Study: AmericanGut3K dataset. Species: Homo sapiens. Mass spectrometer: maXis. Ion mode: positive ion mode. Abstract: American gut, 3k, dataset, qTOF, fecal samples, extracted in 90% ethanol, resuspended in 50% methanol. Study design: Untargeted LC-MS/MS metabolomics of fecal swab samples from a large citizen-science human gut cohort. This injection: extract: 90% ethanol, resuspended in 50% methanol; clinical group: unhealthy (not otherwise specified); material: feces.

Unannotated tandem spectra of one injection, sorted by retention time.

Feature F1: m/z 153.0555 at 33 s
Vs (> 50 %): m/z 135.028
S (20–50 %): m/z 136.031 131.040 111.999 97.030 84.009 81.068 78.973
M (5–20 %): m/z 143.042 130.019 106.992

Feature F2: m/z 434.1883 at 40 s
Vs (> 50 %): m/z 434.192
S (20–50 %): m/z 392.179
M (5–20 %): m/z 326.224 306.126 288.930 272.139 268.019 226.893 207.050 182.128 170.105 169.096 129.142 120.059

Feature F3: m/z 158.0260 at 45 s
Vs (> 50 %): m/z 158.026
M (5–20 %): m/z 135.114 134.981 128.954 126.980 125.005 113.032 90.947
W (≤ 5 %): m/z 146.955

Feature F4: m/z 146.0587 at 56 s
Vs (> 50 %): m/z 146.060
M (5–20 %): m/z 134.032 128.048 124.013 122.018 121.030 118.067 112.989 90.943

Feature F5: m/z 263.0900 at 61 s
Vs (> 50 %): m/z 257.028 245.072 240.942 232.077 207.055 195.058 192.100 188.100 175.060 170.963 158.117 155.001 152.000 127.107

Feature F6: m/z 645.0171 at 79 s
Vs (> 50 %): m/z 645.018 375.991 297.992
S (20–50 %): m/z 641.467 631.776 629.973 618.926 543.005 510.311 507.335 341.088 319.988 301.919 301.133

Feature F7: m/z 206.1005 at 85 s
Vs (> 50 %): m/z 188.070
S (20–50 %): m/z 146.058
M (5–20 %): m/z 190.079 159.098 144.080 118.063 99.050
W (≤ 5 %): m/z 189.078 171.060 170.067 163.021 149.058 143.072 117.055

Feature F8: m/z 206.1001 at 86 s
Vs (> 50 %): m/z 188.070
S (20–50 %): m/z 146.059
M (5–20 %): m/z 159.093 144.080 143.071 132.077 115.056
W (≤ 5 %): m/z 189.080 179.003 170.060 150.136 147.073 145.927 130.064

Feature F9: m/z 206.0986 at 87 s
Vs (> 50 %): m/z 188.070
S (20–50 %): m/z 146.060
M (5–20 %): m/z 189.070 144.079 132.079 118.064
W (≤ 5 %): m/z 190.078 174.028 170.063 159.088 158.956 143.072 117.072 117.054

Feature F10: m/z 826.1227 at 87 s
Vs (> 50 %): m/z 622.032
S (20–50 %): m/z 623.036 205.095 188.065
M (5–20 %): m/z 667.014 647.404 558.019 539.994 456.978 416.979 189.075 159.089 144.077 138.880

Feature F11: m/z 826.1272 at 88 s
Vs (> 50 %): m/z 622.028
S (20–50 %): m/z 623.029
M (5–20 %): m/z 747.033 646.525 621.972 561.038 551.252 540.021 500.021 492.496 267.952 205.098 205.073 188.070

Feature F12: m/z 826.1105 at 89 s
Vs (> 50 %): m/z 622.029
M (5–20 %): m/z 680.968 623.030 621.940 540.012 514.723 473.799 306.028 271.932 205.095 189.076 188.068 146.060 129.051

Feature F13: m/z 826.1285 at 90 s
Vs (> 50 %): m/z 622.032
M (5–20 %): m/z 777.982 763.111 727.600 669.918 623.046 622.998 583.417 560.925 424.296 292.003 290.939 205.091 188.071

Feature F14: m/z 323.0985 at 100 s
Vs (> 50 %): m/z 277.095
S (20–50 %): m/z 251.083 207.052 189.044 163.028
M (5–20 %): m/z 323.098 303.124 295.106 278.106 252.907 252.003 244.119 176.078 133.083

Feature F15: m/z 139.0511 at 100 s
Vs (> 50 %): m/z 139.053
S (20–50 %): m/z 127.132 126.041 125.965 119.001 113.038
M (5–20 %): m/z 134.980 132.979 128.057 121.038 117.038 100.992

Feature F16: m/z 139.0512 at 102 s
Vs (> 50 %): m/z 139.051
M (5–20 %): m/z 135.046 126.041 125.972 119.001 100.991 97.064 95.049 89.059

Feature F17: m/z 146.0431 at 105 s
Vs (> 50 %): m/z 142.038 135.048 121.964 116.967 114.971 91.014 81.963

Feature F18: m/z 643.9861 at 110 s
Vs (> 50 %): m/z 641.011 602.026 301.189
S (20–50 %): m/z 642.264 445.896 428.973 399.077 336.936 311.951 295.192 235.044 232.076 229.950 84.080

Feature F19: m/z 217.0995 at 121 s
Vs (> 50 %): m/z 217.103
S (20–50 %): m/z 144.082
M (5–20 %): m/z 176.102 174.950 173.087 162.097 157.966 152.017 151.091 126.970 100.072 82.982

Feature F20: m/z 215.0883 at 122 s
Vs (> 50 %): m/z 215.087
M (5–20 %): m/z 203.878 201.116 200.066 191.961 183.079 144.082

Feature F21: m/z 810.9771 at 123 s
Vs (> 50 %): m/z 188.092 170.080
S (20–50 %): m/z 608.230 421.142 138.057
M (5–20 %): m/z 609.242 406.155 218.067 204.087 171.086 168.067 146.079 128.070 126.057

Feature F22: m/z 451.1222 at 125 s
Vs (> 50 %): m/z 451.118
M (5–20 %): m/z 435.141 353.221 304.976 293.088 248.878 228.080 224.072 213.127 188.071 175.087 141.069 133.086 116.070

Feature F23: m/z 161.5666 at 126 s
Vs (> 50 %): m/z 139.051 126.044
S (20–50 %): m/z 148.056 135.050 117.038
M (5–20 %): m/z 145.014 140.976 139.019 137.011 122.026 113.037 104.031 100.988 91.026

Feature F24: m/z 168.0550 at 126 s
Vs (> 50 %): m/z 168.054
S (20–50 %): m/z 126.042
M (5–20 %): m/z 155.046 148.054 146.041 133.031 125.983 122.966 114.969 84.958 74.953
W (≤ 5 %): m/z 163.033 145.018 140.034

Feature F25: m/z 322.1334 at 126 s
Vs (> 50 %): m/z 320.141
M (5–20 %): m/z 322.132 319.134
W (≤ 5 %): m/z 298.899 295.106 277.095 267.872 262.138 252.094 251.082 251.058 193.076 127.044 105.066

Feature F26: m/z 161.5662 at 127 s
Vs (> 50 %): m/z 148.057 126.043
S (20–50 %): m/z 145.017 139.053 118.999
M (5–20 %): m/z 142.997 137.015 135.049 129.026 117.036 115.960 104.032 100.989 96.937

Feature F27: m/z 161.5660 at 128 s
Vs (> 50 %): m/z 139.050 126.045
S (20–50 %): m/z 148.058 117.039
M (5–20 %): m/z 145.013 143.001 133.017 122.044 119.053 119.001 116.977 113.036 104.030 93.070

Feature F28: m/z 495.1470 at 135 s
Vs (> 50 %): m/z 495.147
M (5–20 %): m/z 375.196 180.100
W (≤ 5 %): m/z 493.291 492.143 467.848 415.184 400.765 362.731 341.112 309.975 176.001 169.074 159.116

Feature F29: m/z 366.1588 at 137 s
Vs (> 50 %): m/z 366.158
S (20–50 %): m/z 182.079
M (5–20 %): m/z 364.160 359.254 333.672 308.034 260.084 244.047 241.087 208.054 184.024 183.075 179.146 115.917

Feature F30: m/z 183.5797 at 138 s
Vs (> 50 %): m/z 161.064
S (20–50 %): m/z 163.029 139.051
M (5–20 %): m/z 165.076 159.968 145.017 126.044 117.038 100.992 97.968
W (≤ 5 %): m/z 179.017 165.027 148.054 113.960
